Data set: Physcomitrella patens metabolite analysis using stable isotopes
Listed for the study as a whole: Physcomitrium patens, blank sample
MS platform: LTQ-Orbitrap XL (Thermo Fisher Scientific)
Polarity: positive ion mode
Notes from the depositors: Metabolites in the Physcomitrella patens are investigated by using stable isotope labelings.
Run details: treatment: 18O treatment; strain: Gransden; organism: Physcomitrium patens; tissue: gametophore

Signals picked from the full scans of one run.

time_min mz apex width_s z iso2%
5.76 635.169 2.3e5 7 1 10
5.76 147.081 2.3e5 8 - -
5.76 537.192 2.2e5 8 1 -
5.76 391.123 2.1e5 7 - -
5.79 147.076 3.5e7 12 1 1
5.79 275.124 1.9e5 10 1 17
5.79 271.069 1.9e5 10 - -
5.85 130.050 1.2e6 8 - -
5.85 250.140 2.2e5 7 - -
5.88 258.110 4.5e6 12 1 2
5.88 247.058 3.5e5 8 1 -
5.88 148.080 2.5e5 7 - -
5.88 294.130 2.0e5 7 - -
5.88 251.124 2.0e5 7 - -
5.90 104.071 4.9e6 8 1 -
5.90 394.111 4.5e5 8 1 -
5.93 148.060 2.1e7 7 1 1
5.93 295.114 6.0e5 8 1 -
5.93 102.055 3.9e5 12 1 4
5.93 504.156 2.3e5 7 1 8
5.93 152.584 2.2e5 5 - -
5.93 238.049 2.1e5 8 - -
5.96 176.103 1.4e6 10 1 -
5.96 328.124 5.2e5 8 1 -
5.96 163.060 3.9e5 7 - -
5.96 148.063 2.4e5 7 - -
5.96 523.200 2.1e5 8 1 -
5.96 148.065 1.7e5 8 - -
5.98 262.103 8.3e6 10 1 2
5.98 153.085 6.2e5 7 - -
5.98 198.097 5.8e5 7 1 -
5.98 261.037 3.8e5 15 1 -
6.01 148.060 1.4e7 6 1 -
6.01 242.616 5.1e5 8 2 -
6.01 279.048 4.4e5 12 - -
6.01 414.046 3.5e5 10 1 -
6.01 145.050 3.0e5 23 - -
6.01 343.124 2.7e5 18 - -
6.01 332.648 1.8e5 8 2 -
6.01 459.111 1.7e5 8 1 -
6.04 152.584 1.2e7 7 2 -
6.04 304.161 7.6e6 10 1 1
6.04 129.582 1.1e6 8 - -
6.04 175.119 3.6e5 10 - -
6.07 144.071 6.6e5 5 - -
6.07 198.097 6.0e5 7 1 -
6.07 417.160 1.7e5 10 1 -
6.10 323.642 8.2e5 7 2 -
6.10 490.177 5.6e5 9 1 6
6.10 441.101 3.5e5 9 1 4
6.10 604.220 1.8e5 9 1 -
6.13 360.150 3.3e6 10 1 3
6.13 177.062 2.7e6 8 - -
6.13 685.240 8.6e5 10 1 10
6.13 702.267 3.6e5 10 1 -
6.13 381.079 3.4e5 10 1 -
6.13 263.087 1.8e5 10 1 -
6.16 204.087 4.0e5 10 1 -
6.16 861.295 3.6e5 8 - -
6.16 117.030 2.9e5 10 - -
6.16 477.157 2.9e5 8 1 -
6.19 177.062 1.2e7 11 - -
6.19 519.178 4.6e6 8 1 6
6.19 353.116 2.6e6 8 1 -
6.19 695.233 7.8e5 8 1 -
6.19 215.018 3.7e5 8 - -
6.23 427.095 2.3e5 9 - -
6.27 681.231 5.6e6 9 1 11
6.27 191.103 1.3e6 11 1 -
6.27 857.286 4.0e5 7 - -
6.31 522.203 5.8e6 11 1 8
6.31 1026.373 2.3e6 7 - -
6.31 1185.401 8.4e5 9 1 21
6.31 543.132 5.1e5 9 1 -
6.31 1107.323 1.8e5 9 - -
6.34 325.113 1.5e7 13 1 5
6.34 649.219 3.4e6 9 1 11
6.34 505.176 2.8e6 13 1 6
6.34 829.282 2.2e6 9 1 15
6.34 1009.346 1.6e6 9 1 21
6.34 811.272 4.0e5 9 1 -
6.34 259.081 3.6e5 19 - -
6.34 1023.348 1.9e5 13 1 -
6.38 864.319 1.4e6 9 1 17
6.38 145.050 9.7e5 13 1 -
6.38 1189.409 4.8e5 8 1 -
6.38 1206.436 4.6e5 6 1 28
6.38 780.288 3.5e5 7 - -
6.38 255.107 3.4e5 9 - -
6.38 861.294 2.3e5 11 - -
6.38 134.081 1.8e5 9 - -
6.42 276.119 4.7e6 11 1 2
6.42 618.235 9.4e5 8 - -
6.42 116.071 9.2e5 8 - -
6.42 847.293 6.9e5 17 1 13
6.42 127.039 5.5e5 13 1 -
6.42 458.187 2.0e5 8 - -
6.42 280.085 1.8e5 8 - -
6.45 343.123 4.1e6 17 1 5
6.45 685.240 2.8e6 12 1 11
6.45 163.060 1.8e6 17 1 2
6.45 523.187 1.8e6 12 1 7
6.45 1027.356 1.4e6 11 1 19
6.45 159.051 1.0e6 6 1 -
6.45 289.092 8.9e5 19 1 4
6.45 361.134 8.9e5 12 1 4
6.45 286.092 7.0e5 8 1 -
6.45 388.181 5.0e5 11 1 -
6.45 1369.472 4.7e5 11 1 29
6.45 381.079 4.2e5 19 1 7
6.45 204.087 3.4e5 17 - -
6.45 307.102 2.8e5 17 1 -
6.45 1117.388 2.6e5 8 2 -
6.45 1027.858 1.9e5 11 1 -
6.48 360.150 8.0e6 21 1 5
6.48 339.115 6.2e5 12 1 -
6.48 1106.379 5.4e5 13 2 -
6.48 1386.500 3.4e5 12 1 29
6.48 321.104 2.5e5 12 1 -
6.48 501.168 2.0e5 12 1 -
6.48 843.284 1.8e5 12 1 18
6.48 1114.892 1.8e5 11 2 -
6.52 702.266 2.5e6 17 1 12
6.52 1044.383 1.8e6 15 1 19
6.56 196.064 1.2e7 11 1 4
6.56 354.108 8.0e5 8 1 -
6.56 358.117 3.2e5 11 - -
6.59 391.120 6.1e6 8 1 9
6.59 555.207 1.9e6 8 1 7
6.59 213.090 1.3e6 13 1 3
6.59 241.122 1.1e6 13 1 3
6.59 897.323 1.1e6 8 1 13
6.59 586.177 7.8e5 6 1 -
6.59 538.180 6.5e5 11 1 7
6.59 376.127 6.4e5 11 1 -
6.59 196.068 2.2e5 11 - -
6.62 667.229 2.5e6 13 1 11
6.62 1026.373 6.2e5 13 - -
6.62 391.146 5.8e5 11 1 -
6.62 862.286 4.0e5 8 1 9
6.62 879.313 2.8e5 8 - -
6.66 487.166 1.4e6 20 1 6
6.66 717.260 2.4e5 9 1 -
6.70 522.203 2.3e6 12 1 7
6.70 864.319 6.6e5 11 1 15
6.70 1009.346 4.3e5 13 1 18
6.70 205.118 1.8e5 11 - -
6.70 1171.398 1.8e5 12 1 24
6.73 246.091 3.3e5 21 1 -
6.73 1188.425 2.5e5 14 1 25
6.77 829.282 2.5e6 14 1 15
6.77 649.219 1.9e6 12 1 10
6.77 846.309 1.7e6 14 1 -
6.77 242.087 5.3e5 19 1 -
6.82 684.256 1.2e6 23 1 9
6.82 231.613 3.0e5 10 2 -
6.86 236.149 1.6e6 12 1 -
6.90 631.243 7.2e5 9 2 -
6.90 550.217 6.4e5 9 - -
6.90 388.164 4.9e5 9 - -
6.90 217.101 2.3e5 6 2 -
6.90 208.592 2.1e5 8 - -
6.93 217.106 1.3e7 11 2 -
6.93 433.204 2.5e6 8 1 2
6.93 991.335 2.1e6 8 1 18
6.93 712.270 1.6e6 6 1 -
6.93 1008.362 1.2e6 8 1 18
6.93 811.272 1.1e6 10 1 13
6.93 793.296 4.4e5 6 2 -
6.93 304.162 2.4e5 11 - -
6.93 137.081 2.3e5 8 - -
6.93 206.102 2.3e5 8 - -
6.97 230.096 1.2e6 8 1 -
6.97 973.325 3.8e5 10 1 17
6.97 1170.415 3.8e5 10 1 -
7.00 281.627 6.7e6 8 2 -
7.00 177.039 6.1e6 8 1 2
7.00 256.082 5.0e6 8 1 2
7.00 339.092 4.1e6 10 1 4
7.00 405.162 2.4e6 8 1 -
7.00 291.130 1.9e6 8 - -
7.00 346.148 1.9e6 8 2 -
7.00 277.103 1.4e6 8 - -
7.00 450.669 1.3e6 6 2 -
7.00 677.177 1.2e6 6 1 10
7.00 501.145 1.2e6 8 1 4
7.00 1153.388 1.1e6 10 1 23
7.00 174.087 9.6e5 8 1 -
7.00 694.204 8.7e5 8 1 9
7.00 518.172 5.9e5 8 1 -
7.00 515.191 4.0e5 6 2 -
7.00 1315.441 3.9e5 8 1 31
7.00 534.204 3.8e5 8 1 -
7.00 124.039 3.7e5 8 - -
7.00 348.070 3.5e5 6 - -
7.00 619.712 3.4e5 6 - -
7.00 240.121 3.4e5 8 3 -
7.00 320.145 3.4e5 8 - -
7.00 146.092 3.1e5 8 - -
7.00 663.198 3.0e5 8 1 -
7.00 359.677 2.7e5 8 2 -
7.00 141.018 2.6e5 8 - -
7.00 295.156 2.5e5 8 - -
7.00 130.097 2.4e5 8 - -
7.00 615.188 2.3e5 6 - -
7.00 197.106 2.0e5 8 - -
7.00 224.014 1.9e5 6 - -
7.00 140.082 1.9e5 8 - -
7.03 177.039 5.2e6 10 1 3
7.03 356.119 4.3e6 10 1 5
7.03 410.670 3.9e5 10 2 -
7.06 307.083 1.1e6 11 2 -
7.06 456.171 9.2e5 8 1 3
7.06 308.085 4.3e5 11 2 -
7.06 321.962 4.1e5 15 - -
7.06 476.126 1.7e5 8 2 -
7.10 118.086 7.7e6 9 1 -
7.13 118.086 6.1e6 11 1 1
7.13 293.008 2.2e5 21 1 5
7.17 406.146 2.8e5 14 1 3
7.30 360.150 6.6e5 30 1 5
7.38 391.284 1.8e5 872 1 -
7.87 118.086 2.9e5 18 - -
8.03 118.086 3.4e5 10 1 -
8.12 118.086 3.5e5 13 1 -
8.20 217.106 3.2e5 25 2 -
8.29 232.980 5.1e5 58 1 -
9.17 210.061 2.6e5 24 1 2
9.83 356.119 2.8e6 11 1 5
9.83 177.039 2.8e6 9 1 3
9.83 694.204 6.0e5 6 1 -
9.83 677.177 4.2e5 6 - -
9.83 291.130 3.9e5 6 1 -
9.83 991.335 1.9e5 20 1 18
9.86 281.627 2.6e6 9 2 -
9.86 339.092 1.8e6 9 1 4
9.86 501.145 5.2e5 11 1 -
9.86 450.670 4.0e5 9 - -
9.86 1153.388 3.0e5 9 1 22
9.86 150.058 2.5e5 9 1 -
9.86 534.204 2.2e5 6 1 -
9.86 240.121 1.8e5 9 3 -
9.90 238.074 5.4e5 9 1 8
9.90 518.172 4.4e5 11 1 4
9.93 406.146 2.3e5 11 1 -
10.05 346.148 9.1e5 14 2 -
10.05 210.061 5.9e5 15 1 2
10.05 193.034 2.3e5 10 1 2
10.13 210.061 7.3e5 10 1 2
10.30 130.050 2.3e5 10 - -
10.39 130.050 2.1e5 11 - -
10.83 130.050 5.9e5 10 1 1
10.87 300.129 2.7e5 15 1 2
10.91 130.050 5.4e5 18 1 1
11.21 307.083 7.0e5 15 2 -
11.21 308.085 2.5e5 18 2 -
11.73 232.980 7.4e5 172 1 -
11.77 410.670 4.1e5 13 2 -
12.07 182.081 6.7e5 14 1 10
12.11 132.102 1.9e6 14 1 1
12.15 132.102 1.5e6 14 1 1
12.22 138.091 1.2e6 9 1 1
12.26 121.065 7.0e5 13 - -
12.30 121.065 6.7e5 13 - -
12.33 138.091 1.3e6 13 - -
12.33 187.135 2.0e5 20 2 -
12.37 182.081 2.1e6 9 1 10
12.53 132.102 2.9e6 7 1 1
12.57 132.102 3.7e6 10 1 -
12.60 138.091 2.1e6 6 1 2
12.60 121.065 1.1e6 6 1 2
12.63 121.065 1.6e6 13 1 1
12.67 138.091 3.0e6 8 1 1
12.67 121.065 1.3e6 11 1 2
12.82 187.135 1.8e5 10 2 -
12.86 367.117 2.8e5 15 1 6
12.86 373.263 2.8e5 10 1 9
12.99 172.157 1.1e6 9 2 -
12.99 343.307 7.7e5 12 1 1
13.22 172.157 8.9e5 9 2 -
13.26 288.192 3.4e5 19 1 -
13.34 306.101 2.3e5 10 1 -
13.43 348.129 2.4e5 13 1 19
13.55 430.134 4.4e5 12 1 7
13.55 314.145 2.1e5 12 1 -
13.66 188.141 6.0e6 7 2 -
13.66 375.275 3.5e6 19 1 3
13.81 188.141 6.1e6 11 - -
13.81 179.164 1.9e5 5 - -
13.84 494.198 2.3e5 11 1 3
13.84 163.152 2.1e5 11 - -
13.87 298.150 7.4e5 9 1 3
13.87 281.123 1.8e5 9 1 -
13.93 357.322 1.5e6 18 1 1
13.93 648.272 7.2e5 9 1 7
13.93 388.135 2.9e5 11 1 -
14.02 179.165 4.6e6 16 2 -
14.05 163.152 6.9e6 6 - -
14.05 325.296 6.2e6 17 1 -
14.10 247.129 1.3e6 10 1 1
14.10 328.160 3.5e5 8 1 3
14.19 119.070 1.7e5 5 1 -
14.22 163.152 7.6e6 11 2 -
14.25 298.150 6.2e5 11 1 3
14.25 144.048 2.2e5 7 1 3
14.35 322.113 2.0e5 11 1 8
14.35 144.048 1.9e5 9 1 3
14.39 442.138 2.6e5 11 1 3
14.39 179.138 2.1e5 9 - -
14.51 179.138 2.6e5 8 2 -
14.51 357.268 2.5e5 17 1 4
14.80 195.149 7.3e6 10 2 -
14.82 166.086 1.0e7 5 1 1
14.85 389.291 5.3e6 15 1 3
14.85 167.090 1.1e6 9 1 -
14.85 204.127 7.2e5 11 2 -
14.85 276.108 6.4e5 9 1 2
14.85 441.187 4.9e5 9 1 3
14.85 166.089 2.4e5 6 1 28
14.85 664.392 2.2e5 8 1 6
14.85 547.250 2.1e5 8 1 -
14.85 195.152 2.0e5 15 2 -
14.87 120.081 7.8e5 7 1 -
14.87 382.171 6.8e5 10 1 2
14.93 407.248 5.0e5 17 1 18
15.03 311.124 1.3e6 9 1 16
15.11 171.163 7.6e5 6 - -
15.11 170.151 2.2e5 13 2 -
15.14 170.159 4.9e7 8 2 -
15.14 170.661 8.7e6 5 2 -
15.14 376.171 5.0e5 10 1 -
15.16 170.166 3.1e5 9 2 -
15.19 339.312 3.3e7 16 1 2
15.19 170.162 8.5e5 9 2 -
15.19 170.156 6.5e5 11 2 -
15.19 210.160 6.2e5 16 1 -
15.19 252.207 6.2e5 11 1 -
15.19 280.238 5.2e5 16 1 -
15.19 170.153 2.9e5 13 2 -
15.21 170.149 2.3e5 8 2 -
15.21 170.168 2.2e5 8 2 -
15.21 170.174 1.9e5 8 2 -
15.24 170.163 4.3e5 17 2 -
15.24 392.101 2.4e5 8 1 -
15.24 170.171 1.9e5 11 2 -
15.24 170.172 1.8e5 9 2 -
15.29 195.149 8.6e6 9 2 -
15.29 312.165 1.9e5 8 - -
15.32 389.291 4.7e6 10 1 2
15.37 220.118 3.0e5 8 1 -
15.37 505.214 2.3e5 10 1 -
15.43 170.160 5.9e6 7 2 -
15.46 186.956 1.9e5 38 1 -
15.49 208.655 2.7e5 11 2 -
15.57 440.166 3.3e5 9 1 15
15.57 243.183 2.2e5 12 2 -
15.57 158.003 1.8e5 74 1 -
15.70 754.288 5.9e5 13 1 10
15.70 158.003 1.8e5 29 - -
15.74 345.265 1.8e5 13 1 -
15.78 392.101 3.0e6 10 1 5
15.82 267.134 3.4e5 12 1 2
15.92 180.144 1.1e7 5 1 -
15.95 332.134 6.0e5 10 1 7
15.95 398.156 2.8e5 8 1 21
15.98 180.643 1.8e5 6 2 -
16.00 180.144 2.4e7 6 2 -
16.00 359.280 1.3e7 11 1 2
16.00 286.191 2.5e5 10 1 -
16.00 300.207 2.2e5 11 1 -
16.00 244.144 2.2e5 11 1 -
16.03 180.140 2.7e5 10 2 -
16.03 180.147 2.4e5 10 2 -
16.05 180.148 2.5e5 13 2 -
16.22 215.662 1.5e6 11 2 -
16.22 430.318 1.0e6 11 1 3
16.29 256.175 4.3e5 12 1 -
16.33 239.149 3.6e5 12 1 -
16.38 476.187 6.3e5 10 1 3
16.42 309.181 3.7e5 10 1 4
16.55 342.176 4.5e5 10 1 3
16.55 158.003 2.0e5 42 - -
16.60 186.956 1.9e5 31 1 -
16.68 196.130 8.5e5 9 2 -
16.68 367.123 2.8e5 12 1 3
16.71 261.144 1.4e6 12 1 2
16.71 391.253 7.5e5 12 1 4
16.71 180.144 6.0e5 12 2 -
16.71 384.150 4.5e5 12 1 4
16.71 413.142 2.5e5 9 1 -
16.75 359.280 5.1e5 12 1 2
16.86 408.114 2.3e5 10 1 6
16.91 187.154 1.1e6 8 2 -
16.91 373.304 4.3e5 8 1 108
16.91 373.287 2.6e5 9 1 -
16.93 187.152 3.4e7 9 2 -
16.93 373.296 1.8e7 11 1 3
16.93 286.191 3.3e5 9 1 -
16.93 244.144 3.2e5 11 1 -
16.93 314.223 2.8e5 11 1 -
